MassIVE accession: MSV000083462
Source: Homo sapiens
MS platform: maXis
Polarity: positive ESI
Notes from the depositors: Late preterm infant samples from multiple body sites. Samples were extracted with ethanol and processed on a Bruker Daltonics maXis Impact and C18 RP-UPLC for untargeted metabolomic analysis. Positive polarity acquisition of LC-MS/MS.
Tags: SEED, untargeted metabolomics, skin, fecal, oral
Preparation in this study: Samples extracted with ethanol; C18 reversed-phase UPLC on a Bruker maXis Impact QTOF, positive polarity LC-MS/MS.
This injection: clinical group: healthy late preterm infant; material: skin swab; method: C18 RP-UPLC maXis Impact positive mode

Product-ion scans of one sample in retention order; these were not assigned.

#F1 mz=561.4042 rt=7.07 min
-----
561.405   100
559.354   1
495.263   1
451.234   1
407.211   1
291.239   1
247.208   1
227.129   1
189.115   1
177.114   1
163.077   1
144.079   1
133.088   2
121.066   1
89.062   1
-----

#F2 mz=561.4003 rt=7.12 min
-----
561.403   100
559.347   2
558.835   1
558.337   1
451.233   1
407.203   1
333.197   1
261.109   1
247.212   1
227.133   1
177.112   1
166.091   1
149.062   1
144.078   1
133.088   3
121.066   1
102.070   1
89.062   2
-----

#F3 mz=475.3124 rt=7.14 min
-----
475.311   38
473.350   100
472.804   7
472.304   10
-----

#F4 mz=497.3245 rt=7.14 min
-----
497.324   100
495.823   1
495.324   4
494.816   10
494.314   15
375.205   1
319.143   1
277.098   1
251.083   1
241.217   2
221.140   1
177.114   3
166.091   1
133.087   6
124.080   1
89.062   3
85.103   1
71.089   1
-----

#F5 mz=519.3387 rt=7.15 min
-----
519.337   100
517.376   94
516.832   7
516.328   10
177.115   3
133.087   5
89.062   3
-----

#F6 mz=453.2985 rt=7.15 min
-----
453.297   100
451.790   4
451.293   6
450.791   22
450.289   42
428.781   2
428.275   3
371.214   2
277.099   2
275.115   1
251.083   3
241.218   3
233.072   1
207.056   2
161.068   1
133.087   6
102.070   3
89.062   8
-----

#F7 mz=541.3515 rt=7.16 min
-----
541.350   100
539.654   2
539.343   4
538.843   6
538.342   9
516.326   1
371.216   1
251.078   1
241.219   2
177.114   3
166.093   1
155.101   1
144.080   1
133.087   5
102.070   1
89.062   2
87.047   1
80.056   1
-----

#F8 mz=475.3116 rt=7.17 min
-----
475.311   81
473.350   100
472.802   14
472.302   20
133.088   6
89.062   4
-----

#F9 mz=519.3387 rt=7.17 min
-----
519.338   100
517.377   72
516.831   9
516.328   13
177.113   2
133.088   4
89.061   3
-----

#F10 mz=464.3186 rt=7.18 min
-----
451.202   18
435.147   19
434.199   19
433.195   41
419.229   24
415.184   17
375.205   19
371.249   17
333.193   48
318.204   19
289.159   20
277.096   17
265.171   17
251.084   17
177.113   32
133.089   100
113.136   24
89.061   72
-----

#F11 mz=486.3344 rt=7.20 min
-----
481.272   15
461.279   17
437.196   33
419.231   19
419.182   100
401.173   49
375.204   23
340.223   27
333.191   40
318.212   15
289.164   23
177.115   36
163.147   15
144.080   22
134.090   19
133.088   57
89.062   65
85.105   16
-----

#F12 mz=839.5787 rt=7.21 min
-----
839.578   100
837.560   1
-----

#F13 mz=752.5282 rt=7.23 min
-----
752.529   100
749.506   2
-----

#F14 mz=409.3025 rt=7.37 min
-----
407.764   5
407.266   40
406.764   100
406.263   69
384.750   11
384.249   11
345.237   5
321.128   6
277.098   15
251.083   20
233.069   12
207.056   14
196.087   5
177.115   5
163.028   4
148.061   5
133.086   11
89.062   21
-----

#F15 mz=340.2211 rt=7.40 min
-----
340.222   100
321.123   9
318.712   6
318.210   13
277.099   17
251.082   26
249.118   5
233.070   13
225.065   6
207.055   19
205.094   7
189.047   7
183.081   8
181.042   7
163.077   8
163.031   6
161.066   8
105.034   11
-----

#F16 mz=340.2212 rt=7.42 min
-----
340.222   100
321.125   8
318.209   24
303.113   5
277.099   22
251.083   32
249.119   10
233.071   13
227.106   6
207.055   19
205.089   8
189.043   6
183.082   7
181.041   5
163.079   13
163.031   7
161.066   9
105.034   14
-----

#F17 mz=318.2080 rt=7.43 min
-----
318.208   100
296.196   14
277.097   30
252.087   5
251.083   34
233.073   21
227.109   14
207.057   37
205.094   12
189.044   13
183.080   11
181.039   10
163.028   13
161.066   18
150.067   13
149.060   19
145.020   7
139.053   7
-----

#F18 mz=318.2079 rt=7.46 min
-----
318.207   100
303.114   9
296.195   11
277.098   35
251.083   39
233.070   21
227.107   10
225.066   9
207.056   32
205.094   10
189.044   11
183.081   9
181.037   10
163.029   15
150.064   15
149.062   24
139.054   9
105.035   10
-----

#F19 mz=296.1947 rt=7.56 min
-----
296.195   100
277.098   38
275.190   6
274.182   6
259.089   5
251.083   62
233.071   26
225.066   12
207.056   58
205.092   26
189.047   18
183.080   29
181.040   14
163.029   37
161.066   46
145.016   11
139.054   12
119.004   5
-----

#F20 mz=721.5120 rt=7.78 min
-----
721.511   100
719.498   1
719.432   1
718.461   1
-----

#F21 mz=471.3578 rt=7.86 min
-----
469.342   30
454.344   46
453.336   100
426.352   18
425.344   48
383.332   36
367.298   22
191.182   19
135.120   19
121.102   25
-----

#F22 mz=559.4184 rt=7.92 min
-----
559.418   100
557.401   3
557.349   3
556.387   2
-----

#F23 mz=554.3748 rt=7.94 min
-----
554.375   100
551.636   4
551.384   12
551.344   7
537.439   6
331.205   4
133.085   8
-----

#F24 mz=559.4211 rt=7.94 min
-----
559.419   100
557.402   5
557.366   4
-----

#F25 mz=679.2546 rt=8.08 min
-----
677.484   85
515.424   2
514.417   5
367.141   3
366.143   20
365.139   100
339.116   2
338.109   12
337.107   46
-----

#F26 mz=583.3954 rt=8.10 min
-----
583.396   100
581.392   2
581.348   2
580.890   3
580.379   2
558.022   2
483.366   2
337.107   2
227.131   1
177.116   2
175.144   2
125.099   2
-----

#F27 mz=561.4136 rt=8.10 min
-----
559.386   100
558.407   5
175.135   11
117.090   8
115.077   6
87.046   11
-----

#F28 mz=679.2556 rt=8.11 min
-----
677.483   72
676.465   3
676.439   2
514.415   3
367.146   3
366.141   19
365.138   100
338.110   12
337.107   51
-----

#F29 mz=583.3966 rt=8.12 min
-----
583.394   100
581.398   2
580.389   2
483.371   2
337.104   2
177.116   1
133.084   1
89.062   1
-----

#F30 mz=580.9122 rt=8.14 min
-----
579.349   100
483.373   91
337.105   75
-----

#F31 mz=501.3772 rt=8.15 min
-----
501.379   100
499.343   3
-----

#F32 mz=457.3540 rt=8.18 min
-----
457.353   100
455.354   13
441.338   2
439.356   3
438.344   2
437.341   4
422.350   3
421.350   8
273.227   2
199.026   2
149.059   4
147.119   2
121.102   2
-----

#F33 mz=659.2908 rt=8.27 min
-----
659.292   100
657.460   7
657.350   1
639.319   1
583.256   1
581.251   1
-----

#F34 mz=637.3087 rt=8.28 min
-----
637.307   32
583.251   6
582.250   32
581.246   100
526.185   9
525.183   35
469.123   5
394.091   7
393.088   37
338.030   4
337.026   28
295.110   2
239.049   3
147.117   8
-----

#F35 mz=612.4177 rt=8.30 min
-----
612.416   100
610.357   3
609.908   7
609.867   3
609.414   6
447.293   3
337.107   2
-----

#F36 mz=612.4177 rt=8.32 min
-----
612.416   100
609.908   3
609.409   4
389.257   2
283.266   3
117.093   1
-----

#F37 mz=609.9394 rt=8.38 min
-----
608.401   71
607.414   100
607.378   71
606.404   57
505.336   71
337.102   50
-----

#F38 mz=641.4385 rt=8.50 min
-----
641.436   100
639.420   5
638.463   2
638.396   3
337.111   8
325.201   7
-----

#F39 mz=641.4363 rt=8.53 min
-----
641.434   100
639.440   2
639.387   5
638.428   2
389.256   2
337.104   2
325.197   2
175.133   2
-----

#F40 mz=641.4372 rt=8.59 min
-----
641.436   100
639.894   1
639.442   1
639.386   2
638.413   1
621.428   1
505.341   1
447.294   1
389.249   1
371.243   1
337.107   1
331.216   1
325.200   1
305.160   1
157.103   1
149.060   1
-----

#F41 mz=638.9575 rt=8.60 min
-----
637.426   100
635.404   92
621.419   56
447.293   60
371.244   60
337.112   90
325.202   97
186.125   52
117.092   84
-----

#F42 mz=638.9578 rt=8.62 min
-----
637.424   71
635.490   100
635.422   87
389.249   91
337.104   90
325.199   80
-----

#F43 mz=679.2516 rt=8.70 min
-----
677.448   6
675.947   2
367.139   3
366.141   25
365.137   100
338.105   11
337.105   49
-----

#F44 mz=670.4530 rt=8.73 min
-----
670.458   100
668.516   2
668.411   3
667.506   2
667.412   4
505.339   1
175.135   2
117.093   1
-----

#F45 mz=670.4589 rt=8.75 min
-----
670.457   100
668.526   2
668.402   1
667.519   2
667.401   2
563.371   1
505.334   1
487.333   1
389.256   1
365.131   1
331.217   1
117.093   1
-----

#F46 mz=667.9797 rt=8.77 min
-----
666.463   65
665.433   82
664.466   100
563.388   48
186.128   76
175.135   51
157.123   52
157.102   57
117.090   61
-----

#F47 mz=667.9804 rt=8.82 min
-----
665.476   100
665.438   84
664.472   65
621.422   59
563.386   92
447.292   71
365.138   74
325.192   57
175.133   64
115.080   67
-----

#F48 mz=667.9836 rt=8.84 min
-----
665.497   100
665.423   42
664.468   58
563.385   42
447.290   85
233.177   44
115.076   73
-----

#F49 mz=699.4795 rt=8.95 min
-----
699.477   100
697.938   1
697.465   2
505.336   1
447.295   1
389.251   2
337.106   1
215.142   1
186.125   1
175.134   1
117.092   2
-----

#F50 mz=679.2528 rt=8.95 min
-----
677.443   4
367.141   4
366.140   22
365.137   100
338.112   8
337.105   54
175.133   6
157.123   4
137.105   3
117.092   7
108.087   6
99.081   4
87.045   3
-----

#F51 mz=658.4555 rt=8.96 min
-----
656.936   12
656.436   29
655.935   84
655.432   100
632.928   3
632.432   8
445.274   5
337.096   4
311.182   3
305.160   4
115.075   6
-----

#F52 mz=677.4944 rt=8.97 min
-----
675.450   3
366.140   20
365.136   100
338.108   10
337.106   52
233.176   4
175.133   9
157.121   4
137.106   6
117.091   14
115.077   5
108.085   8
101.097   2
99.082   3
87.045   5
-----

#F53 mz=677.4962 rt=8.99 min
-----
675.440   3
367.268   3
366.141   20
365.136   100
338.108   10
337.106   57
233.176   4
175.133   9
157.122   8
117.092   13
115.074   8
108.087   12
99.082   6
87.045   5
-----

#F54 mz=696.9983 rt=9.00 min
-----
695.479   70
694.458   72
693.464   73
679.471   34
621.431   46
564.353   32
563.378   87
506.340   33
505.347   44
448.305   39
447.296   44
389.254   100
337.113   94
186.122   61
157.105   53
117.090   65
115.075   38
-----

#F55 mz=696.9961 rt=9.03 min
-----
695.469   14
694.494   12
693.461   17
679.467   16
665.598   41
621.414   31
564.384   17
563.378   21
505.323   13
447.290   24
401.350   43
389.257   15
385.331   17
384.332   100
355.303   12
175.134   17
117.092   15
-----

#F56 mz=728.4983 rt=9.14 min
-----
728.500   100
726.833   3
726.505   5
726.166   10
725.829   13
725.499   8
725.428   1
724.984   2
621.412   1
563.385   1
505.334   1
447.302   2
331.211   1
186.126   1
175.134   1
117.089   1
-----

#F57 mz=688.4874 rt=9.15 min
-----
686.462   14
685.960   24
685.457   59
684.955   100
684.453   6
661.943   5
503.317   5
445.283   11
387.236   9
117.092   6
115.074   5
-----

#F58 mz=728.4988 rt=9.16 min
-----
728.497   100
726.844   1
726.500   4
726.169   7
726.097   1
725.977   1
725.833   10
725.491   8
724.971   1
563.374   1
505.339   1
447.292   1
389.250   1
371.240   1
365.133   1
337.113   1
175.136   2
117.092   2
-----

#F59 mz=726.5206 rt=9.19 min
-----
724.977   49
724.451   42
723.402   48
679.462   69
621.412   63
563.374   33
505.332   82
447.296   100
389.249   64
371.242   32
337.104   42
331.213   30
313.196   48
233.172   30
215.139   30
186.126   56
175.134   71
117.091   47
-----

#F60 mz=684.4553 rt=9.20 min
-----
684.452   100
661.450   6
647.642   5
646.639   12
645.631   21
503.312   4
382.389   5
381.388   18
367.141   7
366.143   10
365.137   7
364.359   7
338.112   5
337.105   8
115.075   4
100.113   4
-----

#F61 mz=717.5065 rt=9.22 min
-----
679.459   52
621.420   56
563.380   84
506.339   33
505.337   84
503.325   30
448.295   25
447.294   89
389.254   100
371.242   24
331.207   50
313.201   41
233.174   28
186.126   26
175.134   54
157.103   30
117.092   87
115.076   45
-----

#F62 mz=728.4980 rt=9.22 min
-----
728.498   100
726.834   1
726.499   3
726.164   5
725.832   5
725.623   1
725.495   6
621.417   1
563.373   1
505.337   2
447.296   1
389.253   1
371.251   1
337.105   2
331.208   1
175.132   1
157.104   1
117.093   1
-----

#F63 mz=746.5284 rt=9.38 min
-----
737.505   44
679.461   49
622.428   23
621.422   71
564.383   24
563.378   69
506.337   24
505.336   84
447.294   100
389.252   76
331.210   43
313.199   27
233.175   40
186.125   26
175.133   60
157.121   26
157.104   35
117.091   79
-----

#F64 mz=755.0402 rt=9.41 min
-----
737.496   38
680.463   27
679.462   58
622.402   30
621.417   64
563.380   81
505.339   71
503.320   33
448.295   29
447.293   100
445.272   26
389.253   83
331.213   26
186.125   47
175.132   90
117.090   26
115.074   37
-----

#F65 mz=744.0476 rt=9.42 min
-----
737.504   67
679.464   66
621.418   60
563.375   74
505.338   100
503.319   32
447.295   95
445.279   35
389.250   86
387.241   26
331.208   36
313.198   33
233.174   43
186.124   28
175.134   64
157.119   33
117.092   81
115.076   68
-----

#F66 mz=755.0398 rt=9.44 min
-----
752.526   58
737.513   39
719.492   39
679.460   71
621.414   60
564.371   39
563.374   48
506.346   55
505.334   71
447.291   100
389.252   61
313.199   47
233.176   58
186.123   60
176.143   37
175.134   55
115.078   50
-----

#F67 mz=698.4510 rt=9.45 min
-----
698.455   100
681.646   4
680.657   6
675.449   7
384.322   6
337.101   5
282.281   7
101.062   7
-----

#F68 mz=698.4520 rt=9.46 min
-----
698.453   100
680.659   4
675.454   10
401.358   4
384.327   8
337.100   10
282.281   6
265.255   4
-----

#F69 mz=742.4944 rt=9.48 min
-----
742.493   100
737.504   8
679.461   12
621.419   8
563.379   16
505.333   14
503.320   9
447.294   22
445.277   8
389.252   16
387.234   13
331.213   8
313.199   8
186.123   8
175.134   11
157.124   9
117.090   10
115.077   26
-----

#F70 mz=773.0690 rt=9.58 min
-----
737.506   46
679.463   55
622.422   29
621.418   65
563.379   89
506.338   29
505.335   84
448.299   24
447.295   100
389.251   89
331.210   25
313.199   29
233.175   32
186.124   40
175.134   64
157.106   31
117.091   59
115.076   25
-----

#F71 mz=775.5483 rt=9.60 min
-----
737.505   39
679.464   65
621.419   57
564.379   25
563.378   66
505.336   67
448.294   35
447.294   100
389.251   70
331.209   30
313.199   28
233.176   29
186.126   28
175.133   62
157.121   29
157.104   34
117.092   68
115.076   29
-----

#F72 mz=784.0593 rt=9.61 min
-----
738.496   40
737.513   34
725.842   35
725.491   39
680.470   36
679.459   75
622.413   53
621.415   60
563.381   91
505.339   66
447.293   100
389.254   43
371.242   33
215.146   53
186.126   46
175.133   70
157.122   54
117.093   68
-----

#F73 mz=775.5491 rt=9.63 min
-----
737.498   41
679.460   64
621.418   71
563.378   71
505.334   88
503.323   28
447.293   100
445.281   34
389.252   97
331.212   29
313.198   28
233.176   35
186.124   33
175.133   59
157.122   30
157.104   36
117.091   61
115.077   60
-----

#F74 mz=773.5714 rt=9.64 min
-----
772.022   52
771.516   60
737.508   40
680.466   29
679.465   61
621.418   59
563.378   96
505.337   87
503.320   31
447.294   98
389.251   100
387.238   41
331.210   45
186.124   29
175.134   65
157.104   47
117.091   66
115.077   56
-----
